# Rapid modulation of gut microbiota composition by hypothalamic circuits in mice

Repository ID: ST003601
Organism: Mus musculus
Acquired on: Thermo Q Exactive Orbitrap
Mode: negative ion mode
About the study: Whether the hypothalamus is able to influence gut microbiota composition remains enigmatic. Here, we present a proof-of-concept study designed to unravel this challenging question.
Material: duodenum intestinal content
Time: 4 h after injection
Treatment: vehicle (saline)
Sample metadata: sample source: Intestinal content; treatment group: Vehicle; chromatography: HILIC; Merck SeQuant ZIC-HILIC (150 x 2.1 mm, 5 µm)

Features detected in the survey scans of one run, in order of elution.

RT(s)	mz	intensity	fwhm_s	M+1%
1033	90.9813	3.9e5	16	-
1033	91.0267	2.1e5	32	-
1033	318.1056	9.7e4	13	-
1033	327.0952	2.4e4	16	-
1036	157.9773	1.4e5	58	-
1036	91.9908	7.8e4	29	-
1036	226.0652	4.9e4	118	-
1036	127.0527	4.5e4	41	-
1036	265.9504	4.3e4	99	-
1036	183.0002	4.0e4	13	-
1036	311.2229	3.7e4	16	-
1036	235.9264	3.6e4	29	-
1036	62.9854	3.4e4	51	-
1042	90.9804	3.6e5	29	-
1042	236.9535	5.3e4	86	-
1042	467.3013	4.4e4	96	-
1042	88.9886	4.4e4	48	-
1042	269.0879	2.7e4	22	-
1049	91.0274	4.6e5	77	-
1049	160.0626	3.2e4	22	-
1052	181.9481	6.2e4	61	-
1052	221.9033	3.4e4	32	-
1055	129.9770	5.7e5	67	-
1055	102.0206	2.7e5	32	-
1055	282.1205	1.5e5	13	-
1055	125.0257	1.1e5	26	-
1055	229.0056	9.5e4	93	-
1055	187.0985	6.5e4	29	-
1055	135.0519	4.5e4	38	-
1055	158.0470	3.0e4	26	-
1055	296.0516	2.8e4	32	-
1058	148.0449	2.0e5	32	-
1058	124.9852	6.7e4	32	-
1058	114.9911	4.7e4	45	-
1058	116.9085	4.2e4	41	-
1058	170.9453	4.0e4	48	-
1058	138.8614	3.5e4	32	-
1061	90.9931	1.4e5	26	-
1061	130.9585	1.1e5	73	-
1061	268.1048	1.0e5	19	-
1064	211.0843	1.3e5	19	-
1064	82.9466	5.9e4	83	-
1064	136.9109	3.8e4	48	-
1064	155.8754	3.6e4	64	-
1064	243.0624	3.3e4	29	-
1064	160.8980	2.6e4	26	-
1068	116.0367	2.1e5	38	-
1068	142.0520	2.0e5	51	-
1068	241.0945	1.7e5	22	-
1068	176.9178	6.9e4	13	-
1068	63.9926	6.5e4	29	-
1068	185.0940	6.5e4	19	-
1068	173.0941	5.4e4	119	-
1068	146.0664	5.2e4	45	-
1068	118.0241	5.1e4	128	-
1068	159.0674	4.1e4	262	-
1068	172.0989	3.8e4	54	-
1068	238.9319	3.4e4	29	-
1068	73.0296	3.3e4	45	-
1068	227.1408	2.7e4	26	-
1071	126.0321	1.1e5	13	-
1071	201.1252	7.4e4	67	-
1071	165.0568	5.1e4	48	-
1071	126.0210	4.5e4	90	-
1071	114.0208	4.4e4	38	-
1071	192.0674	4.3e4	61	-
1071	162.0571	4.2e4	45	-
1071	243.0096	4.0e4	42	-
1071	325.2386	3.7e4	122	-
1071	271.2276	3.5e4	26	-
1074	248.9220	1.5e5	115	-
1074	168.8880	3.8e4	29	-
1074	292.9867	3.3e4	48	-
1077	83.0256	1.4e5	509	-
1077	96.0099	5.8e4	35	-
1077	226.9969	4.8e4	109	-
1077	154.9294	3.7e4	45	-
1077	197.0229	3.3e4	54	-
1080	217.9923	6.4e4	26	-
1080	295.2280	3.7e4	26	-
1080	62.9853	2.9e4	38	-
1084	71.0139	2.0e5	346	-
1084	88.0412	9.6e4	35	-
1084	90.9857	8.8e4	13	-
1084	127.0526	4.4e4	22	-
1084	143.0725	2.9e4	22	-
1084	171.0074	2.8e4	45	-
1087	347.1939	1.6e5	16	-
1087	274.1517	1.4e5	13	-
1087	140.0366	5.8e4	112	-
1087	140.0131	3.9e4	32	-
1090	303.1670	7.3e4	22	-
1090	94.0121	6.3e4	163	-
1093	163.8740	4.4e4	26	-
1093	84.9437	3.8e4	64	-
1093	277.1224	3.5e4	26	-
1096	216.1359	2.3e5	13	-
1096	182.9787	6.6e4	71	-
1100	121.0307	2.1e5	423	-
1100	182.9977	1.0e5	61	-
1100	181.9386	7.1e4	80	-
1100	229.0061	7.0e4	209	-
1100	88.9886	5.6e4	151	-
1103	159.9663	5.8e4	51	-
1103	245.0546	3.5e4	45	-
1106	246.1459	4.4e5	16	-
1106	314.1333	6.0e4	13	-
1109	148.0448	1.4e5	19	-
1109	202.1205	1.3e5	16	-
1109	159.9731	9.3e4	196	-
1109	295.2280	4.6e4	32	-
1109	188.9339	4.6e4	144	-
1109	138.8614	3.8e4	16	-
1109	128.8792	3.1e4	48	-
1109	220.9628	3.0e4	35	-
1113	84.9912	4.2e4	42	-
1113	160.0414	3.8e4	64	-
1113	114.0573	3.3e4	23	-
1116	90.9807	4.0e5	32	-
1116	260.1362	2.6e5	13	-
1119	229.9374	4.8e4	35	-
1119	191.9296	3.9e4	39	-
1122	91.0287	3.6e5	23	-
1122	313.0984	7.9e4	193	-
1122	237.9504	3.7e4	36	-
1122	242.9436	2.7e4	32	-
1122	175.9696	2.4e4	26	-
1126	118.9053	6.3e4	237	-
1126	116.9085	4.2e4	29	-
1126	90.9758	4.0e4	23	-
1126	236.9534	3.8e4	19	-
1126	182.8976	3.5e4	116	-
1129	114.9910	5.0e4	29	-
1129	199.8875	4.6e4	100	-
1129	144.0465	3.1e4	35	-
1129	248.8872	2.7e4	19	-
1132	91.0280	4.0e5	19	-
1132	148.0448	1.5e5	16	-
1132	96.0100	5.2e4	16	-
1132	82.9466	5.0e4	42	-
1132	185.0132	4.8e4	106	-
1132	134.0190	4.1e4	39	-
1132	135.9220	4.0e4	77	-
1132	127.9405	3.8e4	29	-
1132	191.8631	3.5e4	32	-
1132	136.9110	3.3e4	29	-
1135	232.1305	2.6e5	13	-
1135	162.0572	4.4e4	13	-
1138	90.9812	4.2e5	52	-
1138	146.0664	4.7e4	32	-
1138	194.0830	4.3e4	151	-
1142	91.0271	3.8e5	16	-
1142	88.0412	6.3e4	32	-
1142	453.3046	3.4e4	52	-
1145	170.9453	4.4e4	61	-
1145	152.9970	3.7e4	39	-
1151	126.0210	4.1e4	29	-
1151	128.8793	3.8e4	52	-
1154	168.8372	2.8e5	23	-
1154	90.9905	1.3e5	61	-
1154	174.8296	7.0e4	22	-
1154	213.9113	5.5e4	186	-
1154	61.9899	3.5e4	32	-
1158	170.8342	3.7e5	26	-
1158	172.8310	1.6e5	29	-
1158	197.8527	1.6e5	26	-
1158	195.8558	1.3e5	26	-
1158	122.8955	1.2e5	84	-
1158	199.8506	7.7e4	19	-
1158	401.2912	5.8e4	80	-
1158	124.8923	5.8e4	93	-
1161	68.9958	2.7e5	19	-
1161	137.0467	5.1e4	52	-
1161	61.9899	4.1e4	32	-
1161	780.4357	2.9e4	32	-
1164	90.9836	1.6e5	23	-
1164	82.9466	6.3e4	55	-
1164	188.9338	5.2e4	119	-
1164	226.9097	3.2e4	48	-
1167	172.9422	4.5e4	42	-
1167	84.9912	4.2e4	74	-
1167	140.0131	4.1e4	42	-
1167	159.9874	3.9e4	64	-
1167	130.0633	3.6e4	48	-
1167	343.8942	2.9e4	29	-
1171	148.0449	1.0e5	36	-
1171	182.9978	9.7e4	80	-
1171	236.0051	5.1e4	128	-
1171	248.0777	4.8e4	87	-
1171	302.9419	3.9e4	80	-
1171	191.8629	3.8e4	29	-
1174	91.0145	1.4e5	23	-
1174	115.0413	8.0e4	106	-
1174	104.9551	6.5e4	170	-
1174	185.8459	4.9e4	20	-
1174	210.8679	4.3e4	80	-
1174	136.9110	4.0e4	36	-
1174	235.9263	3.6e4	48	-
1174	187.8736	3.5e4	32	-
1174	299.9189	3.0e4	42	-
1174	260.9156	2.6e4	19	-
1177	158.9796	8.3e4	93	-
1177	188.8955	8.2e4	29	-
1177	140.0366	6.6e4	131	-
1177	131.0474	5.8e4	64	-
1177	197.8086	5.3e4	42	-
1177	192.0673	5.2e4	52	-
1177	114.0208	5.1e4	35	-
1177	165.0567	3.5e4	26	-
1177	144.0465	3.3e4	13	-
1177	189.8707	3.2e4	16	-
1177	238.9319	3.1e4	90	-
1177	325.2384	3.1e4	26	-
1180	216.8774	7.4e5	100	-
1180	191.8560	6.6e5	106	-
1180	159.8797	5.5e5	109	-
1180	185.8665	4.1e5	109	-
1180	212.8853	1.6e5	84	-
1180	265.9505	5.3e4	109	-
1180	204.9251	5.3e4	80	-
1180	73.9708	3.8e4	36	-
1180	162.0571	3.5e4	23	-
1184	241.8992	3.7e5	93	-
1184	90.9826	2.1e5	19	-
1184	127.0162	1.3e5	592	-
1184	210.9320	5.7e4	19	-
1184	135.9722	4.1e4	45	-
1184	116.9084	4.0e4	45	-
1184	159.0675	3.5e4	32	-
1184	144.9246	2.9e4	38	-
1187	148.0450	1.3e5	77	-
1187	255.8221	1.1e5	64	-
1187	181.0377	5.9e4	202	-
1187	84.9437	4.1e4	74	-
1187	185.0575	3.9e4	77	-
1187	143.0362	3.9e4	256	-
1187	265.8771	3.8e4	29	-
1187	154.9294	3.6e4	64	-
1190	144.0314	1.5e5	13	-
1190	257.8191	1.2e5	55	-
1190	195.8116	5.6e4	42	-
1190	304.2361	4.0e4	36	-
1190	118.0240	3.9e4	58	-
1193	91.0275	4.3e5	77	-
1193	92.9287	8.0e4	71	-
1193	138.8613	4.0e4	19	-
1196	141.8690	2.0e5	109	-
1196	168.8372	1.3e5	42	-
1196	91.0194	1.2e5	29	-
1196	190.8595	1.2e5	71	-
1196	182.9980	7.4e4	16	-
1196	91.0249	3.8e4	29	-
1203	90.9805	3.5e5	13	-
1203	186.8984	1.6e5	93	-
1203	124.9852	6.7e4	64	-
1203	178.9213	6.2e4	35	-
1203	239.0776	5.6e4	77	-
1203	292.9867	4.8e4	22	-
1203	135.0519	4.0e4	35	-
1203	170.9453	4.0e4	54	-
1203	209.9196	3.1e4	32	-
1206	172.8309	1.0e5	42	-
1206	168.8880	8.6e4	71	-
1206	245.8947	6.8e4	80	-
1206	209.9496	5.9e4	87	-
1206	114.9911	5.7e4	55	-
1206	187.8728	5.1e4	22	-
1209	161.8768	3.6e5	106	-
1209	243.8992	1.6e5	71	-
1209	215.8808	7.2e4	87	-
1209	199.8506	5.5e4	32	-
1209	142.9973	4.0e4	51	-
1212	122.0260	1.3e5	404	-
1212	174.8297	5.1e4	35	-
1212	91.0972	4.6e4	26	-
1212	98.0255	4.1e4	29	-
1212	162.0572	3.9e4	42	-
1212	73.9708	3.2e4	38	-
1216	213.8839	1.1e5	22	-
1216	235.9264	3.9e4	38	-
1216	227.0777	3.6e4	61	-
1216	269.0873	2.9e4	22	-
1219	68.9958	3.2e5	51	-
1219	189.9324	1.7e5	22	-
1219	240.9023	6.8e4	16	-
1219	88.0045	5.8e4	61	-
1219	206.9223	4.4e4	64	-
1219	248.8872	4.4e4	74	-
1219	185.8461	3.8e4	58	-
1222	91.0136	1.3e5	54	-
1222	186.8650	1.0e5	22	-
1222	176.9612	3.7e4	29	-
1222	173.0101	3.5e4	22	-
1225	191.9471	3.9e5	54	-
1225	310.9311	1.1e5	67	-
1225	286.9695	7.9e4	64	-
1225	162.9835	4.3e4	260	-
1225	304.2363	2.8e4	26	-
1225	208.0548	2.6e4	38	-
1228	91.0281	3.9e5	19	-
1228	175.9604	7.8e4	54	-
1228	237.9505	4.7e4	22	-
1228	348.9405	4.6e4	22	-
1228	182.8975	4.2e4	70	-
1228	188.9726	3.7e4	42	-
1232	254.0151	2.0e5	19	-
1232	249.9049	3.4e4	54	-
1232	143.0724	3.4e4	74	-
1235	164.9283	2.0e5	35	-
1235	90.9902	1.2e5	19	-
1235	166.9254	7.3e4	45	-
1235	178.9499	6.2e4	29	-
1235	372.9017	6.1e4	22	-
1235	276.9237	5.9e4	67	-
1235	232.9149	5.4e4	61	-
1238	242.9436	3.2e5	54	-
1238	208.9366	1.9e5	67	-
1238	304.9139	1.3e5	35	-
1238	259.9335	1.3e5	51	-
1238	321.9042	6.9e4	26	-
1238	198.9082	5.6e4	32	-
1238	327.9212	5.5e4	45	-
1238	210.9322	3.9e4	74	-
1238	300.9015	3.8e4	26	-
1241	225.9270	2.5e5	51	-
1241	218.9828	1.7e5	42	-
1241	320.8865	7.8e4	51	-
1241	146.9734	6.4e4	96	-
1241	235.9725	6.3e4	42	-
1241	84.9912	5.2e4	38	-
1241	327.0947	4.3e4	115	-
1241	116.9085	2.8e4	16	-
1244	91.0279	3.2e5	26	-
1244	68.9953	2.8e5	13	-
1244	181.9185	1.0e5	42	-
1244	181.0727	5.5e4	54	-
1244	236.9535	4.9e4	61	-
1244	159.9663	4.5e4	16	-
1248	144.0314	1.4e5	35	-
1248	132.0679	4.8e4	67	-
1248	192.0675	4.8e4	99	-
1248	183.9153	3.1e4	45	-
1254	91.0272	4.1e5	16	-
1254	113.0258	5.6e4	128	-
1254	154.0633	3.3e4	42	-
1257	325.2383	4.3e4	29	-
1260	155.0474	3.8e4	45	-
1267	62.9853	4.1e4	212	-
1267	115.0161	3.9e4	26	-
1270	75.0090	5.2e5	706	-
1270	142.9830	7.5e4	51	-
1273	218.8763	2.9e4	26	-
1276	84.9437	4.2e4	26	-
1276	73.9707	3.0e4	32	-
1280	228.9992	1.7e5	29	-
1283	91.0278	4.5e5	29	-
1283	91.9905	8.2e4	29	-
1286	68.9958	3.5e5	106	-
1286	182.9977	1.0e5	77	-
1286	467.3011	4.7e4	51	-
1286	248.0775	3.5e4	35	-
1286	295.2278	3.1e4	26	-
1286	136.0526	3.0e4	26	-
1286	271.2276	2.3e4	22	-
1289	126.0210	5.2e4	13	-
1289	227.0776	3.7e4	29	-
1289	235.9724	2.5e4	19	-
1292	182.9793	7.0e4	38	-
1292	170.9453	4.8e4	58	-
1292	189.8708	4.6e4	42	-
1292	173.0940	4.5e4	74	-
1292	169.0629	3.8e4	83	-
1292	73.0296	3.0e4	35	-
1296	87.0094	4.0e5	642	-
1296	197.8086	3.2e5	16	-
1296	257.8192	2.8e5	13	-
1296	255.8221	2.5e5	19	-
1296	183.8492	7.8e4	67	-
1296	259.8157	6.9e4	45	-
1296	181.0727	4.9e4	51	-
1296	69.0094	4.7e4	64	-
1296	135.9219	4.3e4	48	-
1296	187.0985	4.2e4	189	-
1296	162.0572	3.4e4	26	-
1296	265.8772	3.2e4	35	-
1299	114.9911	4.1e4	51	-
1299	88.0045	4.0e4	77	-
1299	346.0563	3.9e4	67	-
1299	139.0049	3.4e4	26	-
1302	182.9978	9.2e4	42	-
1302	401.2913	4.3e4	61	-
1302	182.8976	4.2e4	26	-
1305	91.0151	1.4e5	38	-
1305	237.9503	3.5e4	26	-
1305	238.9321	3.1e4	32	-
1308	96.9611	7.3e4	164	-
1308	181.9481	5.9e4	93	-
1308	226.0653	5.8e4	74	-
1308	197.0674	5.2e4	67	-
1308	185.0131	3.7e4	16	-
